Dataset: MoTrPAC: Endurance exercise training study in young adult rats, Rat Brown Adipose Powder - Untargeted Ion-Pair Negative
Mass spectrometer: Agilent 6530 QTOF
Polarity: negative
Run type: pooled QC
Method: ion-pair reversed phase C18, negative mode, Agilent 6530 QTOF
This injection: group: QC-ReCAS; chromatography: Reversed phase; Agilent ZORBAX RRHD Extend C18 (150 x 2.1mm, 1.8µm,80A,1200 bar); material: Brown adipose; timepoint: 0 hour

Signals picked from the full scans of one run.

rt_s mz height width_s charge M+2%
132 491.133 5.0e3 9 1 -
132 459.113 4.7e3 9 - -
132 236.004 3.7e3 13 - -
132 562.206 3.6e3 6 - -
132 179.056 3.2e3 8 - -
132 417.062 2.6e3 7 - -
132 509.104 2.5e3 5 - -
132 492.241 2.3e3 4 - -
132 573.135 2.3e3 8 - -
132 298.021 2.2e3 7 - -
132 694.194 2.1e3 6 - -
132 284.051 2.0e3 12 - -
133 415.148 5.1e3 8 1 -
133 486.222 4.5e3 6 1 -
133 310.151 4.4e3 8 - -
133 388.051 3.9e3 6 - -
133 530.185 3.7e3 7 - -
133 497.151 3.6e3 9 - -
133 568.225 3.4e3 7 - -
133 354.083 3.4e3 9 - -
133 405.106 3.2e3 8 - -
133 480.203 2.9e3 5 - -
133 436.242 2.5e3 4 - -
133 473.060 2.0e3 12 - -
133 380.089 2.0e3 9 - -
133 398.063 2.0e3 9 - -
133 518.246 2.0e3 5 - -
133 89.025 1.9e3 8 - -
133 535.102 1.9e3 4 - -
134 283.164 6.3e3 6 - -
134 304.103 3.7e3 7 - -
134 384.138 2.5e3 7 - -
134 467.045 2.4e3 16 - -
134 453.085 2.2e3 20 - -
135 325.042 3.3e3 6 - -
135 250.952 2.7e3 9 - -
137 554.054 2.2e3 13 - -
137 326.988 2.2e3 13 - -
138 556.971 6.5e3 6 - -
138 545.017 2.5e3 5 - -
